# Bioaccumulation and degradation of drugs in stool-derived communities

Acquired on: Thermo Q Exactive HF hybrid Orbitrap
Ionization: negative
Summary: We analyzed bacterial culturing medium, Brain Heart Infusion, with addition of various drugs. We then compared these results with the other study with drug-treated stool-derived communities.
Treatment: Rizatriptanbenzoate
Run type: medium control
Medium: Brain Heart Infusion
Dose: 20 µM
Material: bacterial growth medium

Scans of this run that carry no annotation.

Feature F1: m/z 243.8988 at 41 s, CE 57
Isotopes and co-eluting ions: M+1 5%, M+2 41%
m/z|Intensity
61.9874|999
62.9854|31
98.9342|25
103.9193|165
105.9173|38
105.9241|66
105.9921|28
151.9155|34
154.0204|29
197.9057|171
213.9166|29
215.9192|82
243.8997|344

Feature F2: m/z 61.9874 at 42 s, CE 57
m/z|Intensity
61.9874|999

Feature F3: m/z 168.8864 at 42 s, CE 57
m/z|Intensity
61.9875|195
74.8751|11
96.9595|13
122.8647|15
122.8934|999
122.9183|19

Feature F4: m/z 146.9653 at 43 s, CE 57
m/z|Intensity
61.9874|999
87.9244|51
102.9478|87
123.9457|27

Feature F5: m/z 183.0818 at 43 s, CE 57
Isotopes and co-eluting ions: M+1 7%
m/z|Intensity
53.0806|47
68.9949|68
112.9849|68
139.0510|98
139.0917|864
183.0819|999

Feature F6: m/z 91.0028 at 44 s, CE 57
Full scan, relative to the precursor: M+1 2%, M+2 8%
m/z|Intensity
64.2601|970
69.0302|999

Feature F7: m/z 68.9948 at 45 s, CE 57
m/z|Intensity
52.7512|34
57.3892|33
58.7558|32
68.9948|999

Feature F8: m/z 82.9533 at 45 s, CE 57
m/z|Intensity
61.9388|5
66.9583|126
82.9533|999

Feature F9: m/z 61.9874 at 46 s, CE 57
m/z|Intensity
61.9874|999

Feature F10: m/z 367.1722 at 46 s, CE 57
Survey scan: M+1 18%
m/z|Intensity
106.0434|217
151.9745|232
183.0811|999
281.1102|252

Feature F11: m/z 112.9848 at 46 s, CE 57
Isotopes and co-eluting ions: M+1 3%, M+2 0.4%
m/z|Intensity
68.9948|999
112.9849|43

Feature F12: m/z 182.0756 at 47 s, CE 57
m/z|Intensity
108.0446|169
138.0549|321
138.0854|890
167.0047|71
182.0753|999

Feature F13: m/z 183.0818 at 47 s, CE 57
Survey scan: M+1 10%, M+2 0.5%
m/z|Intensity
88.0077|15
136.0704|15
139.0511|13
139.0918|880
139.1200|12
144.9098|15
183.0819|999

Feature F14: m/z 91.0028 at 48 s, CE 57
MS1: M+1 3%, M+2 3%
m/z|Intensity
56.2347|879
62.1775|966
62.6260|999
82.6492|961

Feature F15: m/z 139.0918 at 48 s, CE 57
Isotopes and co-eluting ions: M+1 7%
m/z|Intensity
58.2584|103
60.4456|143
81.3227|114
111.0078|155
139.0920|999

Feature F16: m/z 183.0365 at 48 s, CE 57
m/z|Intensity
84.9985|16
91.0081|18
136.0698|23
139.0918|999

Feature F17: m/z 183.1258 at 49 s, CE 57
m/z|Intensity
71.9220|17
126.8842|18
136.0702|25
139.0638|20
139.0918|999

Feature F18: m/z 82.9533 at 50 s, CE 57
m/z|Intensity
66.9583|117
82.9532|999

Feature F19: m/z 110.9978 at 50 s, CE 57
m/z|Intensity
62.3863|998
67.2967|999
71.4670|847
83.7197|913
85.4982|946
91.1595|931
97.5201|956
104.0027|864

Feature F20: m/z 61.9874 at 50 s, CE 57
m/z|Intensity
61.9875|999

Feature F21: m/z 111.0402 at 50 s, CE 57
m/z|Intensity
50.9983|882
60.0580|889
63.0781|654
64.8896|824
67.0565|870
74.1009|756
89.0675|831
89.1201|954
90.1007|801
91.0536|939
92.0370|934
94.8898|951
101.0574|999
102.9772|994
104.9014|732
107.9027|873
108.1461|822

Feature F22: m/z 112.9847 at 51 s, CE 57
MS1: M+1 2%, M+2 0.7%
m/z|Intensity
68.9948|999
112.9848|50

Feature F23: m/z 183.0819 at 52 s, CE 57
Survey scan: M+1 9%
m/z|Intensity
58.6872|29
68.2451|31
84.5339|39
139.0918|944
169.8244|30
183.0819|999

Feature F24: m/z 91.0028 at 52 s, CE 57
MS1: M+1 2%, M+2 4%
m/z|Intensity
80.0404|999

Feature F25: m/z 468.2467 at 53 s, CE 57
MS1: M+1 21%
m/z|Intensity
61.0271|885
66.2823|754
97.0667|890
118.4623|999
123.8529|962
133.2682|858
164.7220|918

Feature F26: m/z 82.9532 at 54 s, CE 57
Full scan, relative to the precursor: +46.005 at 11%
m/z|Intensity
53.9346|7
66.9583|115
82.9532|999

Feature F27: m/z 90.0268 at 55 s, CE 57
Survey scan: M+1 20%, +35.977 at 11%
m/z|Intensity
51.2453|47
52.0637|47
90.0269|999

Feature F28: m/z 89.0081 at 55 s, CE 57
m/z|Intensity
71.0129|999
86.0166|403
87.0082|367

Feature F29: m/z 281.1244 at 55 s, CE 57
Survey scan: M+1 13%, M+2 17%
m/z|Intensity
51.8966|233
55.9160|222
61.9873|999
97.1262|218

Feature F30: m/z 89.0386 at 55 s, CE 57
m/z|Intensity
50.0485|321
71.0128|999
87.0076|396

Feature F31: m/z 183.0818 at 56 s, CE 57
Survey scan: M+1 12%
m/z|Intensity
68.9945|91
69.8983|82
112.9846|113
116.9944|99
139.0915|984
183.0818|999

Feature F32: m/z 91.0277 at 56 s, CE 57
m/z|Intensity
50.7844|63
74.6823|71
80.0805|58
82.6707|63
91.0278|999

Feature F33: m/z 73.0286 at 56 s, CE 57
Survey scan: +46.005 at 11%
m/z|Intensity
56.9037|20
66.6228|20
73.0286|999

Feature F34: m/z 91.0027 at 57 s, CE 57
m/z|Intensity
63.4412|990
75.8166|996
85.8346|999

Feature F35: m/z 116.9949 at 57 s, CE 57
m/z|Intensity
73.0286|999
99.0078|103
99.9250|15

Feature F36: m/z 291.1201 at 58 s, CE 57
m/z|Intensity
58.0882|506
63.0647|504
73.0285|663
104.8608|528
116.9949|916
117.0186|999
202.0863|643
209.1791|610
247.1110|568

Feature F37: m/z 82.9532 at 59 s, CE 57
m/z|Intensity
52.0075|5
66.9584|106
82.9533|999

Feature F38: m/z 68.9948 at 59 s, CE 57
m/z|Intensity
59.6923|56
68.9949|999

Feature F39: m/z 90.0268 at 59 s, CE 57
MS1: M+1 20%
m/z|Intensity
63.4006|37
72.9568|34
76.6943|40
90.0269|999

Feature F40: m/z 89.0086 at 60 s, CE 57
m/z|Intensity
56.8746|661
71.3926|709
81.9530|757
87.0077|999

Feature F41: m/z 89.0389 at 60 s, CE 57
m/z|Intensity
68.6516|999
70.6158|828
74.8922|805
77.9766|990

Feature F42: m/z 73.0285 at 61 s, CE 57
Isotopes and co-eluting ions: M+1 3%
m/z|Intensity
57.0304|14
60.7157|12
63.3784|15
73.0286|999

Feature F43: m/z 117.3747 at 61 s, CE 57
m/z|Intensity
73.0286|999
99.0079|98
99.0146|14

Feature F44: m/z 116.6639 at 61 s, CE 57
m/z|Intensity
55.6080|318
66.2935|328
73.0284|999
77.2381|337
89.1109|375

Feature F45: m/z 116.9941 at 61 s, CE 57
m/z|Intensity
54.8923|19
56.9427|20
73.0286|999
99.0078|97

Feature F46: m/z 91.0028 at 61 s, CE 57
m/z|Intensity
58.4749|970
76.9757|999
86.1996|946

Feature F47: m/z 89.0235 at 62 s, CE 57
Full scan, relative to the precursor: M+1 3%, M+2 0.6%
m/z|Intensity
52.2792|42
89.0235|999

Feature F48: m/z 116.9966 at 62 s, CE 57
m/z|Intensity
67.0252|29
73.0286|999
99.0079|105

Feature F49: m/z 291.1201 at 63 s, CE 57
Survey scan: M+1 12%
m/z|Intensity
79.9564|586
116.0761|351
117.0185|999

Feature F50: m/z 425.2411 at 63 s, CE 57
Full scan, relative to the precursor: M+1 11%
m/z|Intensity
52.0829|200
82.9540|180
145.0031|265
213.1251|218
323.8785|252
425.2389|999

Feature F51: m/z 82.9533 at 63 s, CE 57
m/z|Intensity
63.0879|8
66.9583|122
82.9533|999

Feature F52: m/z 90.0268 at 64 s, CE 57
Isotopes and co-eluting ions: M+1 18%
m/z|Intensity
52.9141|71
54.7972|60
55.1593|70
65.1813|65
72.0155|81
90.0268|999

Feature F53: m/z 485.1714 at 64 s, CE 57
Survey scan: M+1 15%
m/z|Intensity
51.6381|815
53.1781|871
53.2586|923
98.8243|828
187.9427|828
234.3864|807
250.6210|997
263.1324|999
294.6583|952
344.0746|993

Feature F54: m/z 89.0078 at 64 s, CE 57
m/z|Intensity
54.3001|621
55.4165|596
71.0126|999
87.0084|764

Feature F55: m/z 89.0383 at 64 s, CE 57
m/z|Intensity
59.0304|549
71.0128|999
73.3255|612
74.8074|589

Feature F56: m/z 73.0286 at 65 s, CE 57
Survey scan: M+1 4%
m/z|Intensity
61.4922|19
62.4793|18
73.0286|999

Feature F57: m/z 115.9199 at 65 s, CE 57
m/z|Intensity
76.0137|92
99.9248|737
115.9197|999

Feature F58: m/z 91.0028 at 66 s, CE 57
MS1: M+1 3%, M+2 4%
m/z|Intensity
50.9351|944
69.7184|999
82.3779|915

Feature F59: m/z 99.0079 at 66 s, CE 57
m/z|Intensity
98.9550|615
99.0078|999

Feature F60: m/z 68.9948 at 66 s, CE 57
m/z|Intensity
57.6625|47
57.9086|47
62.3426|48
62.7856|52
68.9948|999

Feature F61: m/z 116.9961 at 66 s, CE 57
m/z|Intensity
67.9140|16
73.0286|999
99.0079|95
99.9250|19

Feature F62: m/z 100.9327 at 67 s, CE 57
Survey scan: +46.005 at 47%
m/z|Intensity
72.2963|728
100.9327|999

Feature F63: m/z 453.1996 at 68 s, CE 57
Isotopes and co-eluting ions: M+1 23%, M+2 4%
m/z|Intensity
59.6263|461
109.8286|405
194.6311|491
225.0881|618
227.1030|999
